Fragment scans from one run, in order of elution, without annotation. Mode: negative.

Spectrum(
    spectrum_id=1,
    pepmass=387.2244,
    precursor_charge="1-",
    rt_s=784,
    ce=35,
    peakList=[(258.2171,100),(223.1974,31),(128.0416,23),(343.3560,16),(369.2797,9),(145.1056,8),(268.8371,5),(270.9400,4),(146.0088,4)]
)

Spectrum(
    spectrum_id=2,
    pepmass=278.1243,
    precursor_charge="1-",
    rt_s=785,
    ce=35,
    peakList=[(230.1461,100),(188.0805,69),(216.9965,28),(260.0736,27),(116.0248,26),(218.1422,20),(250.1621,13),(248.2011,13),(220.1378,12),(195.2271,11),(235.1439,11),(163.0371,11),(249.2639,10),(149.0770,9)]
)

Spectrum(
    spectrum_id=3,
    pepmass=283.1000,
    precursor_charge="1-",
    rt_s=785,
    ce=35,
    peakList=[(245.2109,100),(153.9850,12),(247.0618,8),(208.9238,6),(207.9991,6),(265.1886,4)]
)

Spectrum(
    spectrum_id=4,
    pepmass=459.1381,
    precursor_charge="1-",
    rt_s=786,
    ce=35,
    peakList=[(344.9990,100),(404.9485,66),(423.1209,62),(219.9644,54),(421.0389,35),(441.2547,29),(202.0076,13),(262.2304,11),(321.9175,10),(184.1499,8),(304.1306,8),(440.4497,6),(422.4394,5),(327.0000,4)]
)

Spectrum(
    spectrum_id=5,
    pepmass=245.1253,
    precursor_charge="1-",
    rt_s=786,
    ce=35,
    peakList=[(203.1066,100),(204.1800,15),(228.0671,13),(185.0780,11),(159.2006,4),(227.1323,2),(186.1821,2)]
)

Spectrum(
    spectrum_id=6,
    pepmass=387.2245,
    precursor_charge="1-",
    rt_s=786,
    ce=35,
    peakList=[(258.2605,100),(223.1559,29),(270.7553,24),(127.9712,23),(268.9122,21),(343.3010,18),(369.2797,15),(145.0232,7),(351.1042,6),(146.0598,4),(349.1779,3),(266.7173,3),(327.3388,2),(329.2636,2)]
)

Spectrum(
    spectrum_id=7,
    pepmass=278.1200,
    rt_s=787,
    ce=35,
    peakList=[(230.0680,100),(188.0571,72),(260.1321,26),(218.1177,24),(116.0053,18),(160.8828,12),(158.0043,10),(100.9535,9),(200.0974,8),(242.0444,5),(210.0838,3),(248.0485,3),(249.2128,3),(206.0444,3)]
)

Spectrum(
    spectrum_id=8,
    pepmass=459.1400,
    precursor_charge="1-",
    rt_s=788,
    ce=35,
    peakList=[(345.0734,100),(219.9347,89),(404.9367,78),(423.0200,64),(441.2617,41),(421.0163,40),(321.9490,19),(201.9933,19),(184.0481,17),(284.8624,16),(303.9918,14),(326.9696,13),(262.0718,10),(387.0612,9)]
)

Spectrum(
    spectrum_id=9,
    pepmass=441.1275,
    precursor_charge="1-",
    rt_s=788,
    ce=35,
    peakList=[(345.0306,100),(220.0727,63),(405.0345,61),(324.8821,31),(201.8962,26),(387.1077,22),(184.0739,17),(324.1625,15),(284.8905,13),(142.0543,11),(224.9844,9),(266.9071,9),(153.9835,8),(226.0996,8)]
)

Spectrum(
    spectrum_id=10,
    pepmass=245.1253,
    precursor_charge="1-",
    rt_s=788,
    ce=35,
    peakList=[(203.0869,100),(204.1181,41),(228.1401,15),(185.0883,12),(227.1377,6),(229.1940,6),(186.1610,4),(159.0727,3)]
)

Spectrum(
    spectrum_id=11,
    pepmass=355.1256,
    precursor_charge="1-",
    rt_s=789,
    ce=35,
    peakList=[(337.2259,100),(247.1111,13),(265.1596,11),(154.0910,9),(318.9884,8),(128.0127,5),(338.2632,4),(208.1218,3),(225.0652,3),(203.0479,3),(226.1068,3)]
)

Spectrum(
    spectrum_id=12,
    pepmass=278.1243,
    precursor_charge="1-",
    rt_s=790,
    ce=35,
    peakList=[(230.1205,100),(188.0789,63),(217.9812,22),(115.9494,19),(260.1108,18),(100.9307,15),(160.9726,10),(158.0787,9),(200.1745,9),(209.9655,3),(206.1214,2)]
)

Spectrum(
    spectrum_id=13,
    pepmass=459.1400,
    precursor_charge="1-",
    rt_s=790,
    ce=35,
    peakList=[(423.1137,100),(345.0598,85),(404.9366,77),(421.0354,54),(441.2034,42),(220.0566,37),(326.7795,13),(201.9566,13),(344.2034,11),(184.0598,11),(303.8538,10),(284.8189,10),(142.0110,9),(262.1125,9)]
)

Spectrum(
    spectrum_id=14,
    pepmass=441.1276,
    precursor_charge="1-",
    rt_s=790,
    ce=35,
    peakList=[(345.0518,100),(405.0061,60),(220.0700,56),(324.8506,49),(201.9120,21),(266.8853,16),(387.2585,16),(184.0507,14),(244.0580,7),(154.0734,7),(284.8763,6),(286.9575,6),(423.4613,5),(383.1896,5)]
)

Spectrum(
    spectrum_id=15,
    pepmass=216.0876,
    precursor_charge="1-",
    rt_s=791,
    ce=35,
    peakList=[(198.0225,100),(172.1055,10),(154.1185,2)]
)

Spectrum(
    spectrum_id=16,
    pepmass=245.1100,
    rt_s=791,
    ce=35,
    peakList=[(203.0508,100),(227.0875,22),(185.0884,13),(228.0991,11),(201.1835,4),(127.9931,4),(159.0936,3),(116.0380,2)]
)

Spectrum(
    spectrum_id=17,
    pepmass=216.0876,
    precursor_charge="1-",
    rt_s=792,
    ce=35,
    peakList=[(198.0414,100),(172.0792,10),(154.1517,2)]
)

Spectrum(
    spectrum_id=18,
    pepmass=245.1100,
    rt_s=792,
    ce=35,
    peakList=[(203.1098,100),(227.0834,33),(185.0629,14),(228.1401,13),(201.1855,5),(116.0227,4),(128.0368,4),(159.1283,3),(152.9772,2)]
)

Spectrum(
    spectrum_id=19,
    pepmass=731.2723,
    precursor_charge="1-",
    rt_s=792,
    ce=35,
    peakList=[(440.1802,100),(260.2050,66),(713.3730,19),(470.3424,15),(694.9137,13),(692.6805,12),(614.4742,10),(242.1161,10),(290.1216,8),(693.7974,8),(613.6124,7),(462.9841,5),(591.7206,5),(662.6848,4)]
)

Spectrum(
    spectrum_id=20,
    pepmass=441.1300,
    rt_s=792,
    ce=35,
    peakList=[(344.9631,100),(405.0664,92),(324.8928,83),(220.0492,60),(266.7497,24),(184.0786,23),(382.9210,14),(201.8754,12),(387.1581,11),(422.8382,8),(142.0220,8),(284.9325,7),(397.1847,7),(325.9166,6)]
)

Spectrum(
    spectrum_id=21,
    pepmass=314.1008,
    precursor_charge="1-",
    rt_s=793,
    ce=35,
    peakList=[(278.1067,100),(254.1709,7),(296.0728,4),(146.0884,4),(128.0455,3),(214.1003,2),(256.0818,2)]
)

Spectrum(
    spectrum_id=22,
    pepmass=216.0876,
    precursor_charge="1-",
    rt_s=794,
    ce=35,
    peakList=[(198.0272,100),(172.1382,10),(154.1031,3)]
)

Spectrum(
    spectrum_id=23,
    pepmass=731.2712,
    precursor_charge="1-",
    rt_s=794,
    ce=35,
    peakList=[(440.1993,100),(260.1266,76),(713.2766,25),(694.9485,24),(470.2484,19),(614.2286,17),(242.0510,15),(290.2070,10),(687.5475,7),(686.7991,6),(556.7432,6),(572.3447,5),(554.4026,5),(507.3658,5)]
)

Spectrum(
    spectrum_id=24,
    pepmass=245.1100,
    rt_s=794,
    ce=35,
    peakList=[(203.0857,100),(227.1079,82),(185.1625,15),(128.0599,12),(228.1349,11),(201.1310,10),(116.0068,9),(153.0166,3),(159.1027,3),(210.0950,2)]
)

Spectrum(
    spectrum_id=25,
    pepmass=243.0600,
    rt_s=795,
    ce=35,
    peakList=[(152.9361,100),(183.0551,20),(185.0714,12),(224.0326,2)]
)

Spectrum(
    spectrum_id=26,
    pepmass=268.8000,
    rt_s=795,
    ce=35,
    peakList=[(210.7970,100),(208.8654,23),(152.8588,20),(150.8131,12),(94.8910,4),(233.0137,3),(129.9639,3),(131.0695,2),(251.1832,2),(224.2279,2),(250.1920,2)]
)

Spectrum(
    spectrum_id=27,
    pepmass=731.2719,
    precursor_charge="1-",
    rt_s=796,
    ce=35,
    peakList=[(440.2451,100),(260.1561,98),(470.2987,36),(290.1541,24),(695.0557,21),(614.4239,20),(713.2047,12),(687.2927,12),(672.9566,10),(692.7995,9),(242.1380,6),(572.0554,5),(615.6601,4),(263.1882,4)]
)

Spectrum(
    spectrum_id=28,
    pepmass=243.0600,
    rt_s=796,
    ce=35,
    peakList=[(152.9662,100),(183.0249,24),(185.0546,17),(224.0768,8),(225.0736,6),(114.0360,2)]
)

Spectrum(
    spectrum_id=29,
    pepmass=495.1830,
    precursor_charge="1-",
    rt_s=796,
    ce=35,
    peakList=[(344.9313,100),(404.9897,64),(219.9702,35),(394.2577,22),(459.1495,11),(437.0001,9),(201.8541,8),(284.8751,8),(450.9789,7),(184.1005,7),(141.9817,5),(457.3025,3),(327.1669,3),(270.9973,3)]
)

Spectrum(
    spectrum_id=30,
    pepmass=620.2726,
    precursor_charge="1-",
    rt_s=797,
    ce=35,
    peakList=[(417.3109,100),(491.2422,73),(447.2973,67),(576.3437,57),(583.9777,25),(602.3488,11),(258.1945,10),(582.0490,10),(603.3541,8),(378.3588,8),(501.9391,7),(562.8109,6),(256.3105,6),(502.9689,5)]
)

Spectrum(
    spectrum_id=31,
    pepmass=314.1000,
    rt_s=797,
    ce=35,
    peakList=[(278.1568,100),(256.0867,26),(254.0952,21),(296.1108,11),(146.0856,9),(225.0628,6),(246.1135,5),(270.1326,3),(145.0530,3),(268.0507,3),(168.0468,3),(278.9890,3),(252.1508,2)]
)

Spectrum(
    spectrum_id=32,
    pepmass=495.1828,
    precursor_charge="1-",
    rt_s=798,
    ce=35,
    peakList=[(344.9107,100),(404.9024,64),(219.9410,53),(394.2536,41),(201.9521,8),(184.0383,7),(284.8868,5),(376.1814,3),(387.1613,3),(224.9908,2),(274.0360,2)]
)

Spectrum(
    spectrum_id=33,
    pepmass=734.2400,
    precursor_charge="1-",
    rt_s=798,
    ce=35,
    peakList=[(530.3503,100),(531.3963,99),(698.1968,23),(724.4195,13),(715.4909,10),(716.3502,9),(326.9790,9),(633.7704,9),(697.1810,7),(696.5302,5),(632.2070,5),(676.0402,4),(674.1058,4),(441.1743,3)]
)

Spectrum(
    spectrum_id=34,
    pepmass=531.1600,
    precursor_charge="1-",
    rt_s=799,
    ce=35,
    peakList=[(259.1315,100),(513.3603,96),(370.2869,87),(512.3852,27),(416.3420,23),(495.1048,23),(242.0877,22),(514.4072,13),(496.2782,12),(260.3162,11),(441.2862,11),(371.3644,10),(225.2094,8),(459.1083,7)]
)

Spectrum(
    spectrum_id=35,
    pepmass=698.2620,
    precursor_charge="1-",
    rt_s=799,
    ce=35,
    peakList=[(597.2891,100),(537.3238,10),(579.2518,10),(477.3514,3)]
)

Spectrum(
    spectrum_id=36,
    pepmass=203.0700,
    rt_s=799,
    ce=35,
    peakList=[(185.0029,100),(95.8814,7),(113.9888,6)]
)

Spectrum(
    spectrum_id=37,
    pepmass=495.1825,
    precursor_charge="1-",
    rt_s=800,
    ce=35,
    peakList=[(344.9863,100),(394.2433,70),(404.8856,56),(219.9959,56),(201.9214,12),(184.0781,8),(284.9497,7),(387.0807,5),(274.2231,3),(334.2648,3),(376.1347,3),(166.0664,3),(303.9266,3),(327.1540,3)]
)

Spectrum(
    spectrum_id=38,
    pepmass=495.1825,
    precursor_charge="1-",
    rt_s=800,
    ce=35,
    peakList=[(395.2177,100),(394.1441,73),(346.0731,68),(345.0178,43),(219.9831,43),(406.1779,36),(405.1648,25),(221.0166,24),(286.0268,12),(477.3812,11),(184.1618,9),(238.1347,9),(202.1397,8),(377.0755,5)]
)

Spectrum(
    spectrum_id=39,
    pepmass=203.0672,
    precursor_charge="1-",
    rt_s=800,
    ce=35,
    peakList=[(185.0018,100),(95.8995,8),(113.9889,7)]
)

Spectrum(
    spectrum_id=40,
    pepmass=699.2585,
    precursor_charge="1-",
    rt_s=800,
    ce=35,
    peakList=[(597.3286,100),(598.2789,19),(579.2492,8),(537.2841,8),(680.1603,2),(538.3938,2)]
)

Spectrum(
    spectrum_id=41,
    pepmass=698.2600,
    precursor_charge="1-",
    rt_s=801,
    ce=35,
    peakList=[(597.3323,100),(537.2748,10),(579.2363,8),(477.2617,3)]
)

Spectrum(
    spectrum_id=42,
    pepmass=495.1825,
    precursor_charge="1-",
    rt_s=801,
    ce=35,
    peakList=[(394.1504,100),(345.0089,67),(395.2084,49),(219.9227,45),(345.9774,42),(404.8328,29),(405.8783,24),(220.9302,17),(256.0771,7),(184.0417,5),(202.0465,4),(477.3466,4),(478.2262,4),(224.8333,4)]
)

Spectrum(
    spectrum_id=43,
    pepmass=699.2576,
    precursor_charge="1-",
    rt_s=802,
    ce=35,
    peakList=[(597.2656,100),(598.2991,18),(579.2606,8),(537.3162,8),(680.2990,2)]
)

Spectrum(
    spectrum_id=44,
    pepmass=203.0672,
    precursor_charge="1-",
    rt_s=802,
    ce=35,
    peakList=[(185.1073,100),(95.9090,7),(113.9331,6)]
)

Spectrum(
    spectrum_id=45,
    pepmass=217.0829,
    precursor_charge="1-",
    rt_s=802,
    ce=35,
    peakList=[(199.0208,100),(127.9917,6),(173.0585,5),(127.0950,4),(200.0828,2)]
)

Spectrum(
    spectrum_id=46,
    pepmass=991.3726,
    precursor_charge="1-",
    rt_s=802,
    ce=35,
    peakList=[(495.1778,100),(394.2312,9),(946.0597,8),(971.9626,7),(405.1361,7),(876.4420,6),(334.3157,5),(345.0580,5),(902.5469,5),(862.6995,4),(794.2949,4),(549.2983,4),(884.6383,4),(530.9865,4)]
)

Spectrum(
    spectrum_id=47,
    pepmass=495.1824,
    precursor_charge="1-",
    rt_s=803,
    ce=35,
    peakList=[(395.2601,100),(346.0190,75),(405.9564,58),(219.8932,43),(394.1844,41),(345.0661,40),(220.9418,26),(404.8630,15),(286.0099,11),(201.9424,10),(184.0405,8),(202.9699,6),(185.1583,5),(478.2899,4)]
)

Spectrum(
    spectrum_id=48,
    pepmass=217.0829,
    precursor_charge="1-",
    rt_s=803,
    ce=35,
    peakList=[(199.0219,100),(128.0173,6),(173.1164,5),(127.0024,4),(200.0486,2)]
)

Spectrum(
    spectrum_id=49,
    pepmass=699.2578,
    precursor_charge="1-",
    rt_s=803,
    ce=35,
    peakList=[(597.2865,100),(598.2525,21),(537.2903,8),(579.2392,7),(680.2931,3),(538.3775,2)]
)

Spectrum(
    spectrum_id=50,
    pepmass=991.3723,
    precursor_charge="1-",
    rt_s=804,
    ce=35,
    peakList=[(972.0590,100),(495.3306,65),(955.5142,56),(794.1823,49),(973.5789,43),(839.6586,40),(404.8437,29),(974.8718,24),(862.8024,22),(969.3121,21),(946.6257,21),(730.0334,15),(585.1412,15),(824.7994,14)]
)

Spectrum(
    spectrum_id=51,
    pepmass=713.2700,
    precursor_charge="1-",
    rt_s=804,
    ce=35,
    peakList=[(676.6377,100),(583.3055,75),(695.5046,71),(601.3232,60),(694.4139,58),(568.7011,47),(623.2548,46),(292.3213,44),(683.1640,44),(669.3290,44),(611.6467,44),(564.5489,36),(596.4827,36),(267.1894,33)]
)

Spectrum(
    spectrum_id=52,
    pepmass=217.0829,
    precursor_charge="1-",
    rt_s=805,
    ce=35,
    peakList=[(199.0310,100),(127.9336,7),(173.1006,5),(126.9667,4),(200.0328,2)]
)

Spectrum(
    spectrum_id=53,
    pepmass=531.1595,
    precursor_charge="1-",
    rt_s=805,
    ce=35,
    peakList=[(513.4064,100),(259.1904,58),(370.3552,36),(512.2764,35),(416.4036,34),(496.3698,22),(242.0210,14),(514.2907,14),(260.2350,12),(487.1676,12),(369.7415,10),(495.2121,9),(486.3844,7),(410.3751,7)]
)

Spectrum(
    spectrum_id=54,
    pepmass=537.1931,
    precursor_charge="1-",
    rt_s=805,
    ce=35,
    peakList=[(344.9551,100),(421.4189,67),(219.8819,57),(447.0009,45),(518.2831,27),(420.2836,25),(257.1037,24),(226.1055,17),(519.3914,14),(446.3432,13),(500.3085,10),(501.2670,10),(422.4188,8),(387.0278,7)]
)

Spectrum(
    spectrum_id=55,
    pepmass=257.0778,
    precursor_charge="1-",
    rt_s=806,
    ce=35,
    peakList=[(239.0956,100),(238.4458,8),(127.9337,6)]
)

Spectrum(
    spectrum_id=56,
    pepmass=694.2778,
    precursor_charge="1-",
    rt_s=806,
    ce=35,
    peakList=[(288.1523,100),(675.3318,7),(676.4407,6),(655.2872,3),(658.2701,3),(593.2816,2)]
)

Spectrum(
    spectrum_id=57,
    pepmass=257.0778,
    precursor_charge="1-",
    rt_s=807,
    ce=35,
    peakList=[(239.0247,100),(127.9547,7)]
)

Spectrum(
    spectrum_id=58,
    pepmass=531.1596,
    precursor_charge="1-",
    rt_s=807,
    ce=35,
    peakList=[(495.2672,100),(513.3015,82),(259.1445,40),(487.3286,30),(370.1991,27),(416.3261,24),(514.3128,14),(512.1821,14),(496.4246,13),(493.5405,10),(225.0075,9),(469.2492,7),(402.1483,7),(369.2872,7)]
)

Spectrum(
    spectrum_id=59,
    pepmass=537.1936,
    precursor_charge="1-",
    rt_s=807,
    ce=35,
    peakList=[(344.9312,100),(446.7471,59),(219.9867,51),(421.3465,33),(226.1000,19),(257.0644,16),(501.2805,15),(500.3418,11),(518.3004,10),(387.2086,10),(519.2941,7),(184.0954,5),(422.4078,4),(346.0458,4)]
)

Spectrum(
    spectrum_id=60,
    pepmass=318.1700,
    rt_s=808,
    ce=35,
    peakList=[(274.1468,100),(300.1641,8),(217.1857,8),(238.2415,7),(194.0947,4),(199.0674,2),(154.0436,2)]
)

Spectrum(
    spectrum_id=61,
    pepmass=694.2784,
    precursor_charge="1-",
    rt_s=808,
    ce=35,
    peakList=[(288.2483,100),(675.3530,6),(676.3714,6),(658.1678,5),(655.3615,4),(657.3887,2)]
)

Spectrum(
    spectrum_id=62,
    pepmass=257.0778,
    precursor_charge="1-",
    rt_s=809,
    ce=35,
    peakList=[(239.0506,100),(127.9598,8)]
)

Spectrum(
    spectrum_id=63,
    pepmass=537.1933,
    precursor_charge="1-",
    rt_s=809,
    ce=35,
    peakList=[(344.9254,100),(446.9673,55),(219.9434,44),(226.0445,17),(501.0956,16),(421.3089,16),(257.1142,14),(518.3040,9),(446.2149,9),(387.1270,9),(326.8102,6),(519.2729,6),(256.2788,5),(422.3857,5)]
)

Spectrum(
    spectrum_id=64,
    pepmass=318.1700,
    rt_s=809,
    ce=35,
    peakList=[(274.1462,100),(300.1424,8),(217.0856,8),(238.1966,7),(194.0515,5),(154.0658,3),(199.1163,2),(244.1730,2)]
)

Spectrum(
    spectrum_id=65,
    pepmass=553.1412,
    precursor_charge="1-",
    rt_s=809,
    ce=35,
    peakList=[(452.1582,100),(517.2455,21),(495.1426,15),(356.2502,12),(392.1901,10),(403.0869,7),(176.9830,5),(277.7324,5),(516.2448,5),(535.2560,4),(424.1833,4),(507.1024,4),(462.9836,4),(427.1176,3)]
)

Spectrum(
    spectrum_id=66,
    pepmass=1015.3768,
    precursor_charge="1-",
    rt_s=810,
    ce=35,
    peakList=[(740.2433,100),(925.1885,75),(698.2654,38),(639.3398,33),(597.3011,18),(579.2834,6),(621.1222,3),(865.3870,3),(537.3588,2)]
)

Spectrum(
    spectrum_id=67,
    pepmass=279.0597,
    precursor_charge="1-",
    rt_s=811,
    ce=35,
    peakList=[(127.9194,100),(261.1592,7)]
)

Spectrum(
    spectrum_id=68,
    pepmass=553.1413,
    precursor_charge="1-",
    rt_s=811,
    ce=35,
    peakList=[(452.1503,100),(517.2972,32),(495.1348,17),(392.1298,16),(356.2066,14),(507.1656,9),(424.3354,7),(403.0427,7),(535.1584,5),(441.1933,5),(277.7646,4),(176.9907,4),(370.3995,4),(515.1599,4)]
)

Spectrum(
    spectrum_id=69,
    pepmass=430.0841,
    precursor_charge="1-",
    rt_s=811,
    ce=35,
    peakList=[(279.0850,100),(301.1795,12),(385.2304,6),(412.2292,6),(203.0216,4)]
)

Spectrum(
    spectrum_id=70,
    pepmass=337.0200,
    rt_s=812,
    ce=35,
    peakList=[(185.9444,100),(279.1752,47),(301.1058,30),(319.1640,19),(185.1284,16),(207.0425,8),(295.1388,7),(318.0385,6),(128.0054,5),(277.1893,4),(292.1803,3),(276.1659,3)]
)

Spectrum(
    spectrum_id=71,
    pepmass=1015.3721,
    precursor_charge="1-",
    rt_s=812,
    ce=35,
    peakList=[(740.2411,100),(925.2676,99),(698.3998,58),(639.2529,42),(597.3221,19),(579.1866,7),(865.2053,3),(886.1367,3),(823.2789,3),(621.3279,2),(537.3127,2),(680.3030,2)]
)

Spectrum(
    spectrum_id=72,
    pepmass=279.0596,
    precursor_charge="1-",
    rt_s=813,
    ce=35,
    peakList=[(127.9472,100)]
)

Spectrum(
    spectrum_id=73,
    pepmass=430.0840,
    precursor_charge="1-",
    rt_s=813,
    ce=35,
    peakList=[(279.0683,100),(301.1533,2)]
)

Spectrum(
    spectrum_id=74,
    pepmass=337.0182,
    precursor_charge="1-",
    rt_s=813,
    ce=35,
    peakList=[(185.9425,100),(279.1284,38),(185.2014,10),(301.1609,8),(319.1375,7),(207.0963,5),(127.9949,4),(295.1941,4)]
)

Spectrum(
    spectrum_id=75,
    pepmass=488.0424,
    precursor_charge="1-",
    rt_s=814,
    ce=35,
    peakList=[(279.0289,100),(337.1656,12),(359.0995,10),(469.2459,7),(186.0361,7),(452.1462,5),(340.1721,5),(430.1508,4),(358.1162,4),(336.2917,3),(314.1626,2),(443.1814,2)]
)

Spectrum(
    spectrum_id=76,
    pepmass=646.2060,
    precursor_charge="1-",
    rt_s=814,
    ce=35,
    peakList=[(240.0781,100),(545.1164,48),(495.0706,40),(269.9596,21),(517.1740,19),(356.1964,18),(600.1810,16),(394.1182,11),(610.0306,10),(516.5480,9),(344.9803,9),(210.0824,9),(404.9796,8),(607.9001,6)]
)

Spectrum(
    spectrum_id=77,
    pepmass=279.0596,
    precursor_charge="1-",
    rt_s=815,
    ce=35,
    peakList=[(127.9202,100)]
)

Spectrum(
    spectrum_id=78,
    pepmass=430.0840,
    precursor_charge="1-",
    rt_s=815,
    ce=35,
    peakList=[(279.0696,100)]
)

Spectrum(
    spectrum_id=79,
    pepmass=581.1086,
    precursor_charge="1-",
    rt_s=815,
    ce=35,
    peakList=[(279.0479,100),(430.0190,68),(452.1013,15)]
)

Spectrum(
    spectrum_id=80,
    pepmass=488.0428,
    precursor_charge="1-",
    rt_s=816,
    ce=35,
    peakList=[(279.0561,100),(185.9918,9),(337.1449,9),(359.1425,6),(469.2995,5),(340.1304,5),(358.0956,3),(336.4087,3),(430.1229,3),(452.3476,3),(314.1978,2)]
)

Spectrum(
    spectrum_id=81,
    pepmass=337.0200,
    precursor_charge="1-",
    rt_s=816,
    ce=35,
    peakList=[(185.8977,100),(279.0921,28),(295.2790,4),(127.9639,3),(207.0902,3),(301.1662,3)]
)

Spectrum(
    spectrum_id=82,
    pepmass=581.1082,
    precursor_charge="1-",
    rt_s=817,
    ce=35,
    peakList=[(279.0927,100),(430.0255,62),(452.1318,14)]
)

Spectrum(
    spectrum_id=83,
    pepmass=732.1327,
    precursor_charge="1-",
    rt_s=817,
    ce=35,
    peakList=[(581.0481,100),(603.1044,56),(279.1245,25),(430.1038,20),(601.9507,2),(714.2983,2)]
)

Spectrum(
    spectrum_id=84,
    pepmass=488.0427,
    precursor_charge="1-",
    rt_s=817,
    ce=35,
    peakList=[(279.1195,100),(186.0321,9),(337.0261,9),(469.2121,7),(359.2512,6),(340.2706,5),(336.3200,4),(430.0740,3),(358.1813,3),(443.3284,3),(314.2480,2),(435.3622,2)]
)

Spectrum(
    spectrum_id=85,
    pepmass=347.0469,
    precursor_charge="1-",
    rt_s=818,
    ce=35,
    peakList=[(279.0481,100),(217.9355,10),(329.1483,5),(301.0913,4),(330.0864,3),(328.1886,2),(148.1245,2)]
)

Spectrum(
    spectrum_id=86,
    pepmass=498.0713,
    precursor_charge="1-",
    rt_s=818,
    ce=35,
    peakList=[(279.0548,100),(430.0276,54),(452.1418,28),(347.1893,10),(369.0764,6),(462.1855,4),(368.2548,3),(440.4754,2),(331.1426,2)]
)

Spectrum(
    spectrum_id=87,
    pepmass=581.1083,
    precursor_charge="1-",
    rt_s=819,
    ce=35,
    peakList=[(279.0745,100),(430.0961,64),(452.0452,10)]
)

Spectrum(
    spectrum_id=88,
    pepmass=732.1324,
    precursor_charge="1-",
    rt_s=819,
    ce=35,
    peakList=[(581.0363,100),(603.0902,46),(279.0653,25),(430.1252,15)]
)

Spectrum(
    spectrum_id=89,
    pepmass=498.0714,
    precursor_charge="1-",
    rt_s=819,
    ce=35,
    peakList=[(279.1702,100),(429.9912,54),(452.1145,26),(347.1960,8),(369.1204,4),(462.1943,2),(440.3972,2)]
)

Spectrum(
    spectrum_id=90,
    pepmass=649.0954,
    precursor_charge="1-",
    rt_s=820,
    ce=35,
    peakList=[(603.0798,100),(581.1111,51),(498.1984,10),(279.0689,9),(430.0479,8),(520.1796,7),(497.4691,3),(519.3991,2)]
)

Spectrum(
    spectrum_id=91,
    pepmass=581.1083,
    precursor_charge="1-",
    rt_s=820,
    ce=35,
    peakList=[(279.0851,100),(430.0242,65),(280.0703,10),(452.1189,9),(431.1133,8)]
)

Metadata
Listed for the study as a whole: food metagenome, blank sample
Mass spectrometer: LTQ-FT (Thermo Fisher Scientific)
Sample: organism: food metagenome; food: Cheese (Parmesan)
Study: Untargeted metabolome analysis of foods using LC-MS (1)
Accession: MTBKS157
